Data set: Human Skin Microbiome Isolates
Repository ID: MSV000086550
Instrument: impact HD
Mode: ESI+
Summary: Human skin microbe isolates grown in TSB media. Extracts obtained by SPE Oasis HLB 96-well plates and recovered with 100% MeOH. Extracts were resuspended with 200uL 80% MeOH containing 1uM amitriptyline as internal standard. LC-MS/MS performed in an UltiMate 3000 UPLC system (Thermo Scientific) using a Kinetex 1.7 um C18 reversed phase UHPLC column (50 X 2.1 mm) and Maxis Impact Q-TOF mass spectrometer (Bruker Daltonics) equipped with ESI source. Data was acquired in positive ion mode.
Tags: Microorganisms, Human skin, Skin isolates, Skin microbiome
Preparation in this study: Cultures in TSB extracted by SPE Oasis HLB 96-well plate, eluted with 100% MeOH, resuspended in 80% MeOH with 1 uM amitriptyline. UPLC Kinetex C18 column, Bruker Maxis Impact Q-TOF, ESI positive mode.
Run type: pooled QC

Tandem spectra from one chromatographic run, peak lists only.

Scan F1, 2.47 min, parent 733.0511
strong (>30%): 644.0106
medium (5-30%): 622.0287 377.0081 645.0139 130.9754 115.0086 148.9883
weak (<5%): 623.0356 386.0123 167.0007 602.0215

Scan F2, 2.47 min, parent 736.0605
strong (>30%): 644.0111 622.0278
medium (5-30%): 130.9750 148.9877 645.0137 377.0070 115.0091 623.0302 602.0197 167.0004
weak (<5%): 646.0170 386.0144 540.0059 98.9436

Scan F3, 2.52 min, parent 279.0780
strong (>30%): 124.0598 204.0248 108.0153 155.9876 186.0126
medium (5-30%): 92.0179 213.0955 279.0782 122.0437 95.0290 125.0625
weak (<5%): 205.0267 125.0450 110.0309

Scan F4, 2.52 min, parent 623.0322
strong (>30%): 540.0040 623.0317 477.9852 558.0154
medium (5-30%): 475.9894 393.9634 455.9819 415.9671 413.9703 331.9444 541.0061 351.9511 289.9295
weak (<5%): 457.9800

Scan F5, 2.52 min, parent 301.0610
strong (>30%): 301.0583
medium (5-30%): 226.0090 145.0332 155.9895 130.9738 279.0797

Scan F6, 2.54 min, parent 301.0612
strong (>30%): 301.0599
medium (5-30%): 226.0064 145.0362 130.9771 209.0400
weak (<5%): 146.0469 180.0219 107.0250 207.0474 184.9466

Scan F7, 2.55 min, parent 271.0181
strong (>30%): 108.0151 155.9879 92.0179
medium (5-30%): 115.9997 110.0312
weak (<5%): 109.0178 65.0031 156.9906 93.0210 157.9853 80.0160 177.9526

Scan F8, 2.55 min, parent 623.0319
strong (>30%): 623.0323 540.0028 477.9845
medium (5-30%): 558.0153 393.9639 475.9904 455.9826 413.9698 415.9675 331.9430 541.0057 351.9514 289.9300 457.9774

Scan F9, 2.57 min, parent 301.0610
strong (>30%): 301.0601
medium (5-30%): 145.0362 226.0090 146.0431 148.9897 124.0606 108.0140
weak (<5%): 92.0194 209.0396

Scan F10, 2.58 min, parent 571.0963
strong (>30%): 301.0609
medium (5-30%): 302.0636 293.0010 303.0584
weak (<5%): 279.0768 226.0081 294.0034 363.0016

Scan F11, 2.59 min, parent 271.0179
strong (>30%): 108.0152 155.9880 92.0180
medium (5-30%): 115.9996 110.0311 65.0031
weak (<5%): 109.0182 156.9905 80.0159 93.0216 157.9857 130.9753

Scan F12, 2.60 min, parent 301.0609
strong (>30%): 301.0605
medium (5-30%): 145.0366 226.0078 155.9881
weak (<5%): 146.0440 207.9981 204.0255 130.9757 231.9782 112.9613 197.1100 129.0778 175.0074

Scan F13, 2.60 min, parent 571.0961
strong (>30%): 301.0612
medium (5-30%): 302.0645 293.0007 303.0589 279.0778
weak (<5%): 226.0101 294.0038 363.0013

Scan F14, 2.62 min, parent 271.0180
strong (>30%): 108.0152 155.9877 92.0180
medium (5-30%): 115.9996 110.0309 65.0031 109.0181
weak (<5%): 156.9903 93.0213 80.0160

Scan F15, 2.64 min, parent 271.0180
strong (>30%): 108.0152 155.9877 92.0179
medium (5-30%): 115.9996 130.9754 110.0312 109.0186 65.0025 148.9879
weak (<5%): 80.0163 156.9909 167.0005 93.0215 157.9835

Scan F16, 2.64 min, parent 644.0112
strong (>30%): 644.0114
medium (5-30%): 363.0012 401.0190 314.9822 344.9863 622.0253 129.0749 402.0128 139.0665

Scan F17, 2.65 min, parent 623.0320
strong (>30%): 623.0320 540.0041 477.9858 558.0155
medium (5-30%): 393.9633 475.9904 455.9827 415.9662 413.9708 331.9435 541.0073 289.9314 351.9505 457.9793

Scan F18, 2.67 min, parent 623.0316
strong (>30%): 540.0037 623.0317 477.9850 558.0143
medium (5-30%): 475.9890 393.9651 455.9823 415.9663 413.9707 331.9437 541.0064 351.9518 289.9311 457.9805

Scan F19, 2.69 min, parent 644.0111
strong (>30%): 644.0085
medium (5-30%): 622.0382 129.0747 70.0292 244.1487 171.0547 86.0633

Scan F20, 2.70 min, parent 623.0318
strong (>30%): 540.0034 623.0308 477.9858 558.0148
medium (5-30%): 475.9890 455.9835 393.9624 413.9709 415.9668 331.9440 541.0073 351.9499 289.9306 457.9796

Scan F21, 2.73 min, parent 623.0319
strong (>30%): 623.0311 540.0040 477.9853
medium (5-30%): 558.0147 475.9883 455.9825 393.9633 415.9649 331.9433 541.0061 413.9701 351.9496 457.9788 289.9307

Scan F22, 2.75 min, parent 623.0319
strong (>30%): 540.0037 623.0323 477.9854 558.0156
medium (5-30%): 393.9636 475.9895 455.9827 413.9692 415.9670 331.9433 541.0068 351.9525 457.9790 289.9317

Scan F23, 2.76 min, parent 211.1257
strong (>30%): 211.1264 154.0505 70.0304 138.1016 98.0302 114.0624 183.1281
medium (5-30%): 122.9964 155.1299 153.0436 127.0597 92.9883 134.9966 116.9838

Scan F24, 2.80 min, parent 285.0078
strong (>30%): 108.0154 155.9878 92.0181
medium (5-30%): 129.9902 110.0314 109.0182
weak (<5%): 65.0031 156.9906 80.0169 93.0213 131.9873 157.9846

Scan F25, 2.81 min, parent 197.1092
strong (>30%): 154.0502 70.0297 98.0296 197.1091
medium (5-30%): 124.0860 169.1113 153.0419 72.0459 141.1142 111.9981 100.0456 126.0506 68.0145 137.0397

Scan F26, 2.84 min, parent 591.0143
strong (>30%): 306.9914 308.9879
medium (5-30%): 155.9880 307.9935 285.0074 376.9920 358.9806 378.9896
weak (<5%): 325.0029 309.9890 287.0038 322.9550 360.9789 108.0153

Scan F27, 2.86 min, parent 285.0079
strong (>30%): 108.0153 155.9880 92.0181
medium (5-30%): 129.9903 110.0312 109.0185 65.0031
weak (<5%): 156.9909 131.9878 93.0212 80.0162 157.9836

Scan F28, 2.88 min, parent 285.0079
strong (>30%): 108.0153 155.9878 92.0181
medium (5-30%): 129.9904 110.0311 109.0188 65.0029
weak (<5%): 80.0162 156.9910 131.9877 93.0217 157.9846

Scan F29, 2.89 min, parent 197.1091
strong (>30%): 154.0500 124.0857 70.0299 98.0300 197.1099 169.1117
medium (5-30%): 153.0434 72.0454 141.1125 100.0443 127.0595 91.0192 179.0949 195.0918

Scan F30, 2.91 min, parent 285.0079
strong (>30%): 108.0153 155.9879 92.0181
medium (5-30%): 109.0177 110.0317 131.9879 129.9906
weak (<5%): 65.0036 93.0212 156.9930 184.0510

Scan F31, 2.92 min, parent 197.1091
strong (>30%): 154.0499 169.1113 124.0848 197.1092 98.0293
medium (5-30%): 70.0298 153.0418 100.0455 141.1166 72.0459 106.9790 152.0824 137.0450 155.0557

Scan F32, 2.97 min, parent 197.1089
strong (>30%): 154.0506 124.0852 197.1080 70.0300 98.0300 169.1113
medium (5-30%): 141.1131 153.0421 195.0937 100.0449 72.0457 111.9984 180.0791 135.0176

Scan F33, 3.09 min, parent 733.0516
strong (>30%): 644.0098
medium (5-30%): 622.0295 377.0103 115.0091 148.9890 645.0149 130.9749 167.0007
weak (<5%): 623.0407 602.0204 127.0609 386.0146 397.0205 155.0562

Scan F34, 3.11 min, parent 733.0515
strong (>30%): 644.0113
medium (5-30%): 622.0286 377.0075 645.0143 130.9753 148.9878 115.0084
weak (<5%): 623.0365 386.0143 167.0011 624.0340 397.0214

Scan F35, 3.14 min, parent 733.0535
strong (>30%): 644.0121
medium (5-30%): 622.0298 377.0089 645.0145 130.9748 115.0086 148.9891
weak (<5%): 386.0109 167.0010

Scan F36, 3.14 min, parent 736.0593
strong (>30%): 644.0103 622.0301
medium (5-30%): 130.9763 645.0135 148.9874 377.0100 115.0091 623.0321 167.0007 602.0220
weak (<5%): 646.0157 127.0602 540.0079 155.0568

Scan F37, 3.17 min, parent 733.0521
strong (>30%): 644.0106
medium (5-30%): 622.0283 377.0106 130.9757 645.0135 115.0093
weak (<5%): 386.0125 623.0306 148.9875

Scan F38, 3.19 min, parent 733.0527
strong (>30%): 644.0112
medium (5-30%): 622.0302 645.0151 377.0093 115.0078 130.9759
weak (<5%): 148.9877 386.0113 623.0326 602.0337

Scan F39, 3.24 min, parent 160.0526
strong (>30%): 130.0388
medium (5-30%): 143.0470 92.9886 132.0565 160.0528 115.0275 130.9756 83.9827 131.0433 103.0243 158.0383 98.9877 112.9621 117.0314

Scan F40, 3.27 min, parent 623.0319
strong (>30%): 540.0037 623.0309 477.9853 558.0158
medium (5-30%): 475.9893 393.9642 455.9831 413.9709 415.9655 331.9445 541.0067 351.9517 289.9302 269.9237

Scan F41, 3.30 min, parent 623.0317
strong (>30%): 540.0037 623.0316 477.9844 558.0149
medium (5-30%): 393.9642 475.9886 455.9815 415.9669 413.9701 331.9440 541.0055 351.9497 457.9771 289.9301

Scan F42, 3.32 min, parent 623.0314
strong (>30%): 540.0035 623.0313 477.9848 558.0149
medium (5-30%): 393.9638 475.9903 455.9823 415.9655 413.9709 331.9425 541.0068 351.9510 457.9779 289.9309

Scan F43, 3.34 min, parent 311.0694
strong (>30%): 156.0533 108.0153 155.9880
medium (5-30%): 311.0694 92.0179 245.0876 154.0377 173.0366 218.0053 155.0450 157.0562
weak (<5%): 230.0630 141.0283 127.0233

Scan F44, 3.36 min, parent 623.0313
strong (>30%): 540.0043 623.0314 311.0697 477.9853 558.0148
medium (5-30%): 393.9641 475.9898 455.9837 413.9699 415.9662 541.0068 331.9435 312.0723 351.9513

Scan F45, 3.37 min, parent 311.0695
strong (>30%): 156.0534 108.0152 155.9879
medium (5-30%): 92.0181 311.0694 154.0374 245.0874 173.0367 218.0052 155.0450 157.0563
weak (<5%): 230.0632 141.0282 127.0236

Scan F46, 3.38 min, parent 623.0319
strong (>30%): 540.0047 623.0317 477.9856 558.0148
medium (5-30%): 311.0696 393.9641 475.9880 455.9836 415.9660 413.9697 331.9440 541.0089 289.9310 351.9503

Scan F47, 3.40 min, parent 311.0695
strong (>30%): 156.0535 108.0153 155.9879
medium (5-30%): 92.0181 311.0695 154.0378 245.0878 173.0365 218.0050 155.0453 157.0563 141.0284
weak (<5%): 230.0631 127.0233

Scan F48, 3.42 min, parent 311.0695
strong (>30%): 156.0535 108.0156 155.9878
medium (5-30%): 92.0176 154.0372 311.0698 245.0876 173.0366 218.0065 155.0457 141.0284
weak (<5%): 157.0558 230.0640 157.0262

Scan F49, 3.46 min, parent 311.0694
strong (>30%): 156.0537 108.0143 155.9885
medium (5-30%): 92.0179 311.0683 245.0863 148.9872 218.0049 238.0699 154.0370 157.0573 130.9750 156.9880
weak (<5%): 229.0594

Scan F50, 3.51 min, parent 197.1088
strong (>30%): 154.0497 197.1085 124.0858 98.0290 70.0306
medium (5-30%): 169.1107 141.1128 153.0421 72.0460 176.9592 153.1158 111.9964 100.0472 155.0549

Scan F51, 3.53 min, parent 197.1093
strong (>30%): 154.0499 98.0293 70.0299 124.0851
medium (5-30%): 169.1115 197.1082 153.0408 72.0466 141.1142 137.0450 180.0814 100.0449 135.0658 71.0336

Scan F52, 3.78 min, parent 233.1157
strong (>30%): 218.0913 203.0669 191.0653 233.1155 204.0737 205.0823 217.0834 91.0226 178.0567
medium (5-30%): 105.0403 155.0620 117.0419 192.0733 129.0436

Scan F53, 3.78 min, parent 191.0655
strong (>30%): 191.0653 189.0496 165.0472
medium (5-30%): 178.0566
weak (<5%): 152.0388 166.0494 115.0260 105.0398

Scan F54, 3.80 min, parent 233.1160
strong (>30%): 218.0910 203.0666 191.0654 204.0740 233.1161 205.0814 91.0225 217.0832 178.0565
medium (5-30%): 105.0403 117.0419 155.0621 192.0718 190.0574

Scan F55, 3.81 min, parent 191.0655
strong (>30%): 191.0655 189.0500 165.0475
medium (5-30%): 178.0569
weak (<5%): 166.0511 115.0248 152.0395 105.0410 163.0332 187.0344 176.0406

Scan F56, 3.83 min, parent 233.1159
strong (>30%): 218.0910 203.0664 191.0654 233.1154 204.0735 205.0818 217.0831 91.0225 178.0565 105.0402
medium (5-30%): 155.0620 117.0421 192.0721 129.0429

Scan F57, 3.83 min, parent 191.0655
strong (>30%): 191.0652 189.0493 165.0474
medium (5-30%): 178.0571
weak (<5%): 115.0257 152.0376 166.0505 91.0230 176.0414 187.0343 168.0352

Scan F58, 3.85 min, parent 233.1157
strong (>30%): 218.0911 203.0669 191.0660 233.1155 205.0816 204.0742 217.0839 91.0223 178.0576 117.0417 105.0401
medium (5-30%): 155.0609 190.0564 202.0582

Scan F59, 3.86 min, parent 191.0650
strong (>30%): 191.0652 189.0501 165.0478
medium (5-30%): 92.9889 130.9761 105.0407 135.0178 111.9995 120.0511

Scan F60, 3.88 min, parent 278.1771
strong (>30%): 191.0655 233.1159 117.0419 218.0913 105.0404 205.0819 91.0226 179.0641 155.0622 278.1767 203.0670 204.0742
medium (5-30%): 178.0565 192.0714

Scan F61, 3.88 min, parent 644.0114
strong (>30%): 644.0126
medium (5-30%): 171.0542 130.9754 148.9899 150.9835 263.1264 127.0592 129.0778
weak (<5%): 166.9980

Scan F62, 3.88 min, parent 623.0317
strong (>30%): 540.0037 623.0314 477.9853 558.0148
medium (5-30%): 393.9633 475.9897 455.9828 415.9652 413.9705 331.9433 541.0070 351.9508 289.9302 457.9761

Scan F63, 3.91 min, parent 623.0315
strong (>30%): 540.0034 623.0322 477.9842 558.0135
medium (5-30%): 393.9633 475.9890 455.9824 415.9662 413.9696 331.9443 351.9503 541.0081 457.9767 289.9291

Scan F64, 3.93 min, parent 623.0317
strong (>30%): 540.0043 623.0319 477.9853 558.0146
medium (5-30%): 393.9632 475.9889 455.9824 415.9668 413.9714 331.9440 351.9504 541.0065 289.9297 457.9774

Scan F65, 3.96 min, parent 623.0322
strong (>30%): 540.0030 623.0311 477.9848 558.0145
medium (5-30%): 475.9886 393.9634 455.9823 415.9656 413.9706 331.9432 541.0070 351.9510 289.9285
weak (<5%): 457.9782

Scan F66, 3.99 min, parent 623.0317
strong (>30%): 540.0042 623.0314 477.9851 558.0143
medium (5-30%): 393.9632 475.9886 455.9830 415.9659 331.9428 541.0059 413.9701 351.9514 289.9304 457.9772

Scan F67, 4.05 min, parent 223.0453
strong (>30%): 208.9936 190.9809 207.0135
medium (5-30%): 209.9940 210.9914 169.0132 208.0144 73.0132 192.9770 196.9570 191.9819 151.0010 130.9752
weak (<5%): 214.9699

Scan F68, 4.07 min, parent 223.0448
strong (>30%): 208.9935 207.0135 190.9806
medium (5-30%): 209.9939 169.0121 130.9750 210.9909 148.9885
weak (<5%): 196.9577 151.0009 192.9789 191.9827 73.0127 91.0253

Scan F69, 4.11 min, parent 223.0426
strong (>30%): 208.9943 207.0137 190.9800 130.9756
medium (5-30%): 73.0116 98.9452 148.9899 209.9942 191.9783 189.0004 210.9961 169.0186

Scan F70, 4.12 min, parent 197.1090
strong (>30%): 154.0498 124.0846 98.0298 197.1089 70.0299 169.1110
medium (5-30%): 72.0454 153.0407 137.0447 141.1123 124.9910 130.9741 176.9572 100.0431

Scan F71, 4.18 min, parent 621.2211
strong (>30%): 322.0941
medium (5-30%): 323.0978 540.0037
weak (<5%): 477.9845 558.0150 324.1000 475.9892 393.9627

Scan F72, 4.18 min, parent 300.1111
strong (>30%): 268.0827
medium (5-30%): 212.0888 269.0860 184.0919 286.0939
weak (<5%): 213.0926

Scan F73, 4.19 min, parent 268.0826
strong (>30%): 268.0828 184.0914 212.0886
medium (5-30%): 130.9754 148.9888 185.0941 213.0927
weak (<5%): 167.0006 194.9964 176.9845 196.0907 156.0561 240.0868

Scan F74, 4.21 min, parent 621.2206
strong (>30%): 322.0942
medium (5-30%): 323.0971 540.0034 477.9850 558.0156
weak (<5%): 393.9641 475.9892 455.9823 415.9666 413.9706 324.0996 331.9440 541.0058

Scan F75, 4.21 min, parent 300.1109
strong (>30%): 268.0826
medium (5-30%): 212.0888 269.0862 184.0914 286.0946

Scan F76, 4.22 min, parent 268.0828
strong (>30%): 268.0821 184.0916 212.0887
medium (5-30%): 130.9753 185.0954 148.9878 213.0917 176.9850
weak (<5%): 167.0001 194.9960 156.0585 196.0917 98.9441

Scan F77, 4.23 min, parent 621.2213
strong (>30%): 322.0942 540.0037 477.9851
medium (5-30%): 558.0139 323.0975 393.9634 475.9894 455.9820 415.9663 413.9702 541.0079 331.9437 351.9507 457.9792

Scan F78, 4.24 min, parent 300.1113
strong (>30%): 268.0828
medium (5-30%): 212.0887 269.0865 184.0917 286.0949
weak (<5%): 213.0928

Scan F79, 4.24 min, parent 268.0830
strong (>30%): 130.9749 268.0829 148.9884 184.0921 212.0890 166.9999
medium (5-30%): 176.9851 194.9989 112.9640 98.9444 118.9735 223.0288
weak (<5%): 131.9783

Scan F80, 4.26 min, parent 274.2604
strong (>30%): 274.2601
medium (5-30%): 191.0656 256.2484 117.0417 155.0617 205.0818 91.0217 178.0575 218.0914 179.0654 88.0439 106.0569 204.0755 233.1129

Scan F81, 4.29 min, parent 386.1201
strong (>30%): 229.0921 386.1189 231.1069 230.0961
medium (5-30%): 130.9761 148.9890 155.9880 215.0750 320.1407 157.0258 166.9995 176.9865 293.0577 202.0802

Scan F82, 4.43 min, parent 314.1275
strong (>30%): 268.0830
medium (5-30%): 269.0863 212.0891 286.0947
weak (<5%): 184.0917 270.0890

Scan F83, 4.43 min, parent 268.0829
strong (>30%): 268.0827 184.0916 212.0889
medium (5-30%): 185.0950 213.0923
weak (<5%): 156.0576 196.0925 240.0860

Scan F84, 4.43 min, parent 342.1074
strong (>30%): 268.0832
medium (5-30%): 342.1074 269.0863 328.0909 314.0762 212.0887 334.0874 286.0968 333.1024 319.0878
weak (<5%): 316.0742 294.0910 276.0771 305.0703

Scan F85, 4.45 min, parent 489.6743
strong (>30%): 342.1077 333.1026 328.0919
medium (5-30%): 489.6737 343.1106 314.0754 268.0833 319.0866
weak (<5%): 334.1047 329.0950 388.1001 305.0705 344.1047 269.0869

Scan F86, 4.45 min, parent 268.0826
strong (>30%): 268.0827 184.0916 212.0888
medium (5-30%): 185.0950 213.0921
weak (<5%): 156.0576 240.0856 196.0920

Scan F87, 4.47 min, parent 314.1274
strong (>30%): 268.0830
medium (5-30%): 269.0864 212.0891 286.0948 184.0915

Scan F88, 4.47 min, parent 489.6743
strong (>30%): 342.1077 333.1026
medium (5-30%): 328.0914 489.6737 343.1106 314.0753 268.0830 319.0862
weak (<5%): 334.1042 329.0946 388.1000 305.0702 344.1055

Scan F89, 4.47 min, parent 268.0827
strong (>30%): 268.0829 184.0916 212.0890
medium (5-30%): 185.0948 213.0922
weak (<5%): 156.0576 196.0932 240.0868

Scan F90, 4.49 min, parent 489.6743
strong (>30%): 342.1077 333.1024 328.0915
medium (5-30%): 489.6739 314.0751 343.1103 268.0832 319.0867
weak (<5%): 334.1039 329.0943 388.1000 305.0699 344.1053

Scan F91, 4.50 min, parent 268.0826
strong (>30%): 268.0825 184.0915 212.0887
medium (5-30%): 185.0946 213.0922
weak (<5%): 196.0929 156.0577 240.0849
